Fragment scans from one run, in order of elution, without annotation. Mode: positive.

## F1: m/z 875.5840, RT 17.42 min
++++ [60-100%] | 271.2233; 426.2620; 427.2543
+++ [25-60%] | 272.2328; 413.2562; 428.2746
++ [5-25%] | 123.1086; 267.0159; 273.2244; 291.1791; 339.2491; 399.3235; 409.2120; 412.2521; 414.2745; 425.2597; 429.2268; 431.1344; 434.1406; 450.3208; 453.3712; 457.2409; 467.2119; 472.2994; 490.2249; 501.2480; 553.2886; 861.6582

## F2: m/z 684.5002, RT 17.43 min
++++ [60-100%] | 414.2969
+++ [25-60%] | 415.3040; 432.3084; 450.3165
++ [5-25%] | 321.2555; 433.3049; 434.3060; 451.3253; 472.3061; 684.4963
+ [0-5%] | 120.0463; 297.2513; 308.1885; 311.2635; 312.1047; 323.2365; 339.2643; 347.0977; 360.2544; 363.0765; 381.3025; 396.3121; 412.2546; 413.2801; 413.9821; 449.2857; 452.3296; 682.4750

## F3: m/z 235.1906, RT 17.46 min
++++ [60-100%] | 94.0123; 107.0465; 120.0382; 121.0441
+++ [25-60%] | 95.0223; 95.0758; 101.0486; 105.0379; 123.0488; 131.0764; 139.0291; 143.0813; 147.0828; 152.9289; 158.0635; 163.0845; 165.0994; 167.0681
++ [5-25%] | 118.9887; 119.1073

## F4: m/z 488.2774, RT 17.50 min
++++ [60-100%] | 120.0798
+++ [25-60%] | 94.0608; 268.2609; 488.2751
++ [5-25%] | 98.9797; 121.0846; 124.9999; 470.2710; 486.3206
+ [0-5%] | 91.0468; 95.0772; 111.0745; 138.0934; 218.0612; 269.2635; 271.2202; 277.1176; 292.0986; 298.0916; 299.0852; 351.1165; 352.1636; 353.0962; 376.2172; 405.1367; 405.2681; 471.2741; 474.0741

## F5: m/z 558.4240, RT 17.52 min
++++ [60-100%] | 541.3891
+++ [25-60%] | 117.0945; 291.2162
++ [5-25%] | 267.1896; 274.1561; 275.1028; 292.2124; 293.1605; 296.1543; 313.2097; 317.1340; 323.2102; 324.2092; 325.1107; 328.1241; 342.1263; 355.2641; 372.2788; 379.1284; 397.2092; 406.2206; 421.2463; 445.1745; 480.1246; 483.3418; 518.9664; 542.3987; 556.2634

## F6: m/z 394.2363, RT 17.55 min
++++ [60-100%] | 356.2863
+++ [25-60%] | 339.2571; 377.2323
++ [5-25%] | 94.0734; 100.0801; 105.0335; 106.0668; 109.1190; 123.0845; 129.0678; 132.0794; 141.1110; 149.0135; 161.0679; 269.1798; 290.2180; 297.1193; 306.2044; 316.1792; 318.2097; 321.2487; 325.2470; 343.2710; 350.1625; 352.1321; 358.2488; 360.2212; 374.3015

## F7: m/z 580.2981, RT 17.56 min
++++ [60-100%] | 287.1444; 373.1772
+++ [25-60%] | 101.0562; 115.0736; 291.1451; 345.1547; 359.1664; 391.2043; 459.2234; 477.2347
++ [5-25%] | 97.0607; 155.0716; 259.1193; 273.1325; 288.1478; 292.1463; 305.1550; 341.1523; 347.2240; 355.1825; 360.1779; 374.1812; 460.2296; 478.2258; 546.2337; 563.2562; 564.2686; 578.2800

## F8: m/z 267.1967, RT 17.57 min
++++ [60-100%] | 95.0937; 97.0620; 109.1043; 115.0509; 116.0488; 150.0098; 265.0994
+++ [25-60%] | 92.8775; 103.0479; 105.0609; 107.0645; 119.0808; 135.1217; 239.0976; 250.0912
++ [5-25%] | 124.0717; 251.1952

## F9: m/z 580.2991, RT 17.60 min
++++ [60-100%] | 101.0558; 273.1302; 359.1659; 373.1817; 391.1917; 477.2335
+++ [25-60%] | 287.1461; 291.1441; 459.2144
++ [5-25%] | 97.0605; 155.0750; 259.1158; 274.1422; 292.1447; 305.1584; 306.1577; 341.1672; 345.1559; 355.1776; 360.1723; 374.1793; 377.1747; 392.2007; 445.2027; 446.2083; 478.2321; 545.2648; 563.2665

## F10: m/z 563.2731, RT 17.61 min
++++ [60-100%] | 415.2973
+++ [25-60%] | 527.3536
++ [5-25%] | 101.0589; 273.1268; 416.2960; 417.2932; 433.3050; 528.3585; 545.3552
+ [0-5%] | 120.0446; 169.0812; 173.0772; 279.2058; 307.1844; 313.0864; 317.0815; 342.2939; 373.2003; 374.1734; 391.1922; 392.3044; 394.1412; 414.3104; 416.4294; 425.1698; 434.3072; 529.3521; 546.3287

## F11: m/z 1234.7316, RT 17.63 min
++++ [60-100%] | 412.2450; 434.2296; 450.2010
+++ [25-60%] | 271.2208; 356.2969; 435.2263; 823.4790; 845.4804
++ [5-25%] | 357.2919; 391.1876; 392.3206; 394.2343; 413.2432; 414.3030; 432.3090; 451.2007; 452.1947; 456.2066; 457.1653; 488.2686; 783.6229; 784.6344; 824.4756; 825.5121; 841.6158; 842.6310; 846.4554; 847.4775

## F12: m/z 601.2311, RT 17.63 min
++++ [60-100%] | 601.2228
+ [0-5%] | 91.0515; 252.2514; 271.1433; 273.1344; 293.0715; 295.1264; 313.1792; 324.1048; 328.1613; 333.2141; 343.1265; 348.0599; 352.0904; 356.3033; 357.2972; 374.2924; 392.3190; 401.7552; 415.1420; 420.1403; 466.2356; 497.1691; 501.1574; 562.2729; 563.2499; 567.3319; 599.2103

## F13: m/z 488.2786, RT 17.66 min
++++ [60-100%] | 120.0794
+++ [25-60%] | 124.9975; 488.2731
++ [5-25%] | 94.0616; 98.9793; 121.0834; 218.0585; 268.2603; 470.2628
+ [0-5%] | 92.0411; 95.0650; 138.0899; 271.2216; 292.1140; 356.2888; 471.2546

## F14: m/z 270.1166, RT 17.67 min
++++ [60-100%] | 91.0498
++ [5-25%] | 92.0525; 95.0801; 103.0540; 104.0469; 105.0403; 106.0637; 118.0619; 120.0394; 131.0461; 133.0588; 252.0949
+ [0-5%] | 93.0546; 94.0651; 102.0384; 107.0420; 115.0547; 117.0537; 122.0877; 128.0413; 129.0584; 132.0432; 148.0289; 149.0416; 169.0734; 206.0865; 224.1051; 253.1046

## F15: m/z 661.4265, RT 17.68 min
++++ [60-100%] | 270.1115
+++ [25-60%] | 356.2939
++ [5-25%] | 91.0493; 271.1152; 357.2946; 374.3052; 392.3145
+ [0-5%] | 92.0564; 103.0510; 118.0606; 120.0442; 131.0488; 132.0438; 133.0558; 148.0397; 252.1023; 272.1182; 321.2556; 339.2669; 340.2719; 358.2913; 375.3063; 393.3181

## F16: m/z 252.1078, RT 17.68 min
++++ [60-100%] | 91.0515
+++ [25-60%] | 103.0487; 105.0318; 115.0610; 118.0564; 120.0442; 132.0907; 135.0783; 148.0594; 169.0996
++ [5-25%] | 94.0167; 96.0820; 105.1229; 109.0948; 113.1454; 117.0594; 121.0272; 128.0301; 163.8675; 233.8056

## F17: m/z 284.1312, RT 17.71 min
++++ [60-100%] | 91.0510; 266.1142
+++ [25-60%] | 115.0527; 120.0423; 128.0564; 129.0678; 248.1034; 267.1212
++ [5-25%] | 92.0488; 103.0520; 104.0387; 105.0446; 116.0590; 117.0636; 118.0628; 121.0401; 130.0612; 132.0450; 133.0493; 145.0653; 147.0809; 148.0376; 150.0652
+ [0-5%] | 102.0347; 149.0921; 167.0898; 239.1892; 282.1080

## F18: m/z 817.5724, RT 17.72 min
++++ [60-100%] | 426.2595
+++ [25-60%] | 271.2234; 427.2627; 430.2695
++ [5-25%] | 272.2308; 428.2610
+ [0-5%] | 97.0990; 274.2259; 287.1761; 310.1108; 356.2936; 392.2966; 408.2420; 409.3049; 410.2570; 412.2415; 414.2849; 425.2524; 425.7608; 429.2618; 431.2614; 488.2687; 578.1803; 802.4358

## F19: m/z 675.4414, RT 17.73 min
++++ [60-100%] | 284.1272
++ [5-25%] | 266.1166; 285.1313; 356.2924; 392.3115
+ [0-5%] | 91.0498; 129.0691; 132.0395; 147.0807; 148.0411; 248.1063; 267.1237; 286.1330; 339.2600; 357.2975; 374.3012; 393.3166; 673.2512

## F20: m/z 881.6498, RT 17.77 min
++++ [60-100%] | 268.2562; 269.2685; 287.2696; 490.3392; 491.3370
+++ [25-60%] | 270.2916; 286.2694; 288.2779; 356.2996; 392.3060; 472.3229; 475.1756; 492.2575; 493.2447; 493.3478; 494.2668
++ [5-25%] | 120.0703; 275.0698; 321.2437; 345.0931; 362.1348; 389.1914; 415.3015; 490.1991; 507.3094; 509.2399; 704.2829; 785.6145

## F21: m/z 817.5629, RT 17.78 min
++++ [60-100%] | 271.2238; 426.2582
+++ [25-60%] | 272.2290; 427.2638
++ [5-25%] | 273.2315; 428.2688; 430.2657
+ [0-5%] | 95.0761; 132.0383; 274.2084; 291.1153; 339.2635; 357.3043; 374.2968; 382.1040; 383.2641; 392.3197; 393.3193; 408.2548; 409.1642; 409.2635; 410.1535; 413.2371; 414.2963; 425.2767; 426.7179; 429.1613; 433.7672

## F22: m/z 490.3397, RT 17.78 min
++++ [60-100%] | 268.2631
++ [5-25%] | 94.0590; 120.0770; 124.9970; 269.2666; 356.2900; 488.2726
+ [0-5%] | 95.0796; 97.0600; 98.9798; 100.0723; 101.0699; 105.0397; 109.1077; 112.0769; 121.0841; 270.2688; 287.0694; 327.1968; 350.1393; 357.1754; 357.2945; 392.3023; 412.2444; 414.2890; 456.1846; 472.2136; 473.1372

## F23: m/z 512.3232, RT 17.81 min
++++ [60-100%] | 330.0944; 356.2896; 358.1082; 380.3154; 414.3151; 510.3824
+++ [25-60%] | 104.0454; 107.0911; 120.0976; 132.0490; 141.1068; 284.8875; 299.2224; 331.1422; 348.2274; 353.2315; 357.1942; 364.2860; 373.1384; 374.2000; 408.1021; 425.3323; 480.1394; 492.1895; 494.2981; 495.2274; 496.1859; 510.1693

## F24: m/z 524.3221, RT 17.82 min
++++ [60-100%] | 356.3027; 359.1884; 522.2770
+++ [25-60%] | 107.0853; 109.0686; 110.0737; 120.0490; 122.0868; 127.0511; 137.1288; 271.1152; 273.1453; 283.1830; 315.1768; 327.0927; 338.1150; 342.1115; 358.1691; 380.0482; 384.1743; 386.0793; 392.3172; 402.1052; 405.1553; 407.1566; 478.1602; 492.2858; 521.3761

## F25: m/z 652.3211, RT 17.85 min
++++ [60-100%] | 345.1544; 359.1691
+++ [25-60%] | 341.1583; 377.1792; 431.1888; 445.2035; 463.2176; 531.2402; 549.2510
++ [5-25%] | 101.0562; 155.0705; 259.1166; 273.1321; 277.1278; 291.1421; 327.1442; 346.1566; 360.1698; 363.1635; 427.1920; 432.1905; 446.2068; 464.2184; 532.2432; 550.2582; 617.2782; 635.2888; 636.2902

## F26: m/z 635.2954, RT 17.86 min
++++ [60-100%] | 345.1516
+++ [25-60%] | 273.1257; 359.1674; 377.1790; 445.2016; 463.2136
++ [5-25%] | 101.0552; 155.0734; 156.0694; 259.1180; 274.1267; 277.1301; 291.1426; 327.1475; 341.1565; 342.1668; 346.1581; 356.2953; 360.1658; 361.1732; 363.1629; 378.1844; 427.2049; 431.1814; 446.2143; 464.2259; 531.2493; 549.2681

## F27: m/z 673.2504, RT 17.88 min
++++ [60-100%] | 673.2433
+ [0-5%] | 271.2160; 397.1211; 401.1119; 415.1356

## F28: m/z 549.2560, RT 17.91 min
++++ [60-100%] | 547.3121
++ [5-25%] | 155.0679; 279.0721; 282.1853; 356.1512; 389.3132; 416.1640; 529.3245
+ [0-5%] | 100.0700; 105.0550; 115.0528; 269.1197; 291.2306; 308.1177; 325.1258; 332.2421; 336.0721; 336.2640; 366.2971; 372.3107; 374.3273; 402.2077; 414.3033; 431.3105; 488.1385; 530.2310; 532.2535; 533.1991

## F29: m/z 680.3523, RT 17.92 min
++++ [60-100%] | 359.1642; 445.1998
+++ [25-60%] | 341.1583; 345.1562; 363.1634; 431.1861; 463.2150; 525.3290; 526.3240; 531.2345; 549.2540
++ [5-25%] | 101.0521; 138.0476; 291.1600; 299.2080; 301.2124; 327.1397; 403.1330; 407.1331; 421.1236; 427.1937; 446.2166; 449.1930; 454.2985; 464.2223; 550.2626; 635.2889; 678.3447

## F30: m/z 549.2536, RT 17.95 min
++++ [60-100%] | 547.3113
++ [5-25%] | 264.0943; 294.1448; 308.2000; 318.1208; 323.1033; 345.1418; 371.2632; 386.1558; 389.3138; 396.1663; 402.1100; 414.2911; 421.2497; 532.2576; 547.5918
+ [0-5%] | 91.0476; 124.9938; 257.2020; 285.2442; 300.1192; 311.1472; 318.6555; 333.1359; 348.1947; 363.3266; 369.1400; 415.2396

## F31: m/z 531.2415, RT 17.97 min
++++ [60-100%] | 257.0924; 338.1224; 371.1197; 396.1468; 492.2858; 512.2034; 528.3397
+++ [25-60%] | 133.1030; 265.1695; 289.0839; 340.1225; 357.3059; 367.1208; 375.2045; 386.1822; 394.1744; 395.0926; 400.1086; 468.2051; 490.1767; 495.1487; 495.3624; 500.2454; 513.3242; 516.1915; 527.3161; 529.2187; 529.3363

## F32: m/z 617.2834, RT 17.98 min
++++ [60-100%] | 318.0984; 423.3325; 599.3679; 600.3889; 615.3578
+++ [25-60%] | 120.0452; 151.1083; 271.1510; 276.1006; 280.1732; 313.2531; 316.0766; 328.0914; 335.1008; 340.1030; 341.1274; 343.1274; 345.0997; 351.1721; 357.2719; 363.1446; 403.3144; 432.3219; 502.3229; 555.2474; 598.1383; 599.2562; 601.3577

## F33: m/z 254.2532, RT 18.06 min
++++ [60-100%] | 95.0825; 97.0947; 100.0741; 107.0842; 109.0979; 114.0864
+++ [25-60%] | 111.0940
++ [5-25%] | 93.0637; 99.0815; 103.0518; 105.0693; 106.0691; 110.1016; 112.0753; 115.0942; 119.0783; 121.0964; 122.1011; 123.1189; 125.1025; 126.0943; 128.1009; 135.1355; 136.1195; 139.1109; 142.1178; 163.1462; 254.2495

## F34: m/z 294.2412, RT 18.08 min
++++ [60-100%] | 294.2373
+++ [25-60%] | 275.1824
++ [5-25%] | 91.0469; 93.0278; 95.0731; 96.0887; 97.0628; 103.0829; 105.0754; 106.0658; 107.0740; 125.0088; 196.1272; 276.2399; 278.1228; 279.2292; 280.1679; 291.6952
+ [0-5%] | 115.1215; 225.0978; 250.0350; 259.2664; 260.9162; 267.1678; 292.0840

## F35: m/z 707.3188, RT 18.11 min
++++ [60-100%] | 345.1536
+++ [25-60%] | 327.1424; 431.1892
++ [5-25%] | 155.0719; 259.1198; 277.1256; 328.1471; 346.1571; 363.1633; 413.1797; 432.1910; 449.2014; 517.2273; 518.2267; 535.2355; 603.2695
+ [0-5%] | 156.0721; 241.1059; 347.1575; 364.1681; 414.1840; 433.1856; 450.2007; 499.2169; 536.2385; 604.2682; 621.2773; 622.2842

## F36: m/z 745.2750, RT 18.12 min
++++ [60-100%] | 745.2670
+ [0-5%] | 401.1043; 469.1299; 487.1487; 488.1591

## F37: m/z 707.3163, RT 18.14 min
++++ [60-100%] | 345.1528
+++ [25-60%] | 327.1420; 431.1896
++ [5-25%] | 155.0694; 259.1197; 277.1281; 328.1452; 346.1552; 363.1630; 413.1778; 432.1916; 449.2002; 517.2244; 535.2357; 603.2634
+ [0-5%] | 241.1047; 260.1207; 347.1599; 364.1705; 414.1751; 433.1924; 450.2018; 499.2133; 500.2260; 518.2303; 536.2403; 604.2658; 621.2742

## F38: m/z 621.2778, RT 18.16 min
++++ [60-100%] | 367.1057
+++ [25-60%] | 105.0675; 120.0761; 263.1680; 271.0681; 280.2469; 298.1915; 299.0598; 301.1520; 305.1839; 306.1042; 315.2297; 321.2299; 337.1020; 343.0960; 345.1497; 366.1251; 368.1432; 375.0802; 383.3094; 390.2455; 393.1377; 450.1931; 475.1007; 481.4248; 486.3428; 520.1530; 574.6451

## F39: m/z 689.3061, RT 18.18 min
++++ [60-100%] | 132.0311; 265.0440; 289.0821; 317.2336; 327.1396; 389.1863; 422.1531; 426.2033; 495.2459; 532.2221; 534.1926; 545.1808; 548.2492; 639.2777; 656.2128; 657.3765
+++ [25-60%] | 137.1288; 310.0808; 341.1161; 363.0850; 386.1355; 408.2609; 469.3322; 470.1285; 484.2154; 526.2366; 553.2015; 641.1729

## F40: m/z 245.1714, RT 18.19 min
++++ [60-100%] | 120.0391
+++ [25-60%] | 104.0452; 105.0491; 118.0459; 132.0618; 137.0516; 173.0802
++ [5-25%] | 91.0431; 92.0393; 95.0788; 98.0532; 103.0451; 116.0679; 117.0634; 119.0220; 121.0461; 129.0809; 130.0558; 131.0656; 133.0661; 144.0566; 147.0683; 148.0536; 154.0906; 155.0530; 160.0617; 162.0482; 163.0466

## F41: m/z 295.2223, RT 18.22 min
++++ [60-100%] | 120.0364; 258.1602; 276.1600; 277.2125
+++ [25-60%] | 91.0459; 93.0622; 105.0701; 107.0836; 109.1005; 111.1115; 127.0321; 135.1302; 149.0232; 151.1130; 240.1361; 261.1307; 275.2196; 278.2163
++ [5-25%] | 92.0537; 101.8839; 122.0961; 256.8458; 275.9035; 276.0612; 277.0011; 277.9147; 279.1710

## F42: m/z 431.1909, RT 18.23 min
++++ [60-100%] | 274.2045; 294.2387; 295.2390; 412.2316
+++ [25-60%] | 98.9805; 105.0728; 107.0769; 109.1002; 118.0753; 129.0682; 132.0374; 266.2247; 267.0748; 267.1851; 271.1385; 276.0805; 276.2230; 277.2236; 285.2402; 306.1897; 325.2939; 353.0569; 395.1135; 397.2059; 398.1671; 400.2320; 413.2631; 414.2710

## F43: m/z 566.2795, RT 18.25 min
++++ [60-100%] | 345.1499; 377.1808
+++ [25-60%] | 259.1171; 291.1445; 327.1379; 378.1803; 463.2215
++ [5-25%] | 155.0732; 273.1265; 274.1324; 275.0846; 277.1268; 281.0984; 282.1148; 292.1666; 333.1452; 346.1607; 352.2685; 359.1657; 361.2743; 414.1977; 431.1924; 445.2065; 502.0833; 526.3265; 549.3832; 550.2618; 564.3403

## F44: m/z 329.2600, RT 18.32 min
++++ [60-100%] | 312.2384
+++ [25-60%] | 251.1294; 293.2236; 294.2178; 313.2346
++ [5-25%] | 92.0618; 93.0630; 107.0667; 109.0590; 123.0738; 124.0764; 128.0787; 132.0389; 133.1027; 255.1459; 268.2657; 271.1397; 274.1874; 275.1982; 277.2089; 278.2141; 295.2405; 299.1633; 310.1889; 311.3163; 313.3665; 314.2130; 327.3313

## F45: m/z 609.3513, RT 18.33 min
++++ [60-100%] | 285.2420
+++ [25-60%] | 286.2453; 609.3425
++ [5-25%] | 94.0650; 97.0279; 109.0280; 275.0761; 295.1183; 295.2226; 307.2332; 313.2290; 324.1948; 328.2595; 338.1131; 356.1033; 356.9987; 371.6938; 373.2527; 388.2786; 411.2739; 412.2700; 429.2722; 431.2682; 447.2872; 505.2733; 592.1742; 593.2346; 607.3397

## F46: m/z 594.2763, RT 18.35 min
++++ [60-100%] | 301.1260
+++ [25-60%] | 327.1363; 345.1505; 357.2771; 369.2474; 387.1676
++ [5-25%] | 129.0569; 155.0700; 156.0692; 259.1280; 282.0978; 319.1395; 325.2086; 328.1296; 329.2347; 339.2733; 359.2028; 366.2580; 370.2400; 380.1570; 388.1687; 416.3100; 431.1925; 473.2091; 513.1937; 517.2227; 557.3429; 577.2542

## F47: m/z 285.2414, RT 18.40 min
++++ [60-100%] | 129.0503
+++ [25-60%] | 95.0811; 104.0484; 120.0378; 130.0588; 135.1150; 248.1156
++ [5-25%] | 92.0486; 103.0613; 105.0608; 107.0566; 110.0957; 116.0463; 117.0605; 121.0525; 143.0693; 146.0463; 147.0644; 178.0788; 249.1046; 250.1079; 258.9827; 261.1610; 265.1680; 266.1234; 276.9544; 278.0921; 283.0868

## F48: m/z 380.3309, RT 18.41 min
++++ [60-100%] | 380.3300
++ [5-25%] | 98.0927
+ [0-5%] | 99.0950; 105.0691; 126.1248; 364.2968; 378.3086

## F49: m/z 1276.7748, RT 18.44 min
++++ [60-100%] | 285.2413; 851.5121
+++ [25-60%] | 426.2600; 852.5172
++ [5-25%] | 286.2462; 427.2623; 853.5168
+ [0-5%] | 287.2415; 408.2477; 428.2700; 448.2392; 854.5266; 1276.7599

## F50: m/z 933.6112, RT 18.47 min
++++ [60-100%] | 285.2383
+++ [25-60%] | 286.2432; 426.2656; 427.2589; 509.3529
++ [5-25%] | 281.0937; 287.2481; 288.2493; 337.2529; 405.2073; 428.2533; 444.2926; 448.2389; 470.1747; 474.3061; 484.1021; 492.3420; 508.3549; 510.3728; 511.1852; 511.3757; 512.1719; 528.2028; 534.6129; 546.1768; 555.1340; 566.8844; 586.1848

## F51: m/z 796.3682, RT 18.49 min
++++ [60-100%] | 285.2382; 331.1449; 426.2566; 431.1935; 503.2082; 780.3221; 796.3648
+++ [25-60%] | 171.9073; 345.1604; 363.1049; 386.1556; 393.2718; 417.1600; 423.2722; 435.1964; 448.2405; 469.2558; 536.2427; 571.2401; 589.2725; 590.2802; 636.2219; 675.2980; 693.2750; 779.3392; 781.3479; 789.8227
++ [5-25%] | 413.3131

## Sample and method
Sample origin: Bacteria (unidentified marine isolate)
Acquired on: micrOTOF-Q II
Medium: A1 liquid medium
Material: bacterial culture extract
Extract: ethyl acetate
Insecticidal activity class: B
Method: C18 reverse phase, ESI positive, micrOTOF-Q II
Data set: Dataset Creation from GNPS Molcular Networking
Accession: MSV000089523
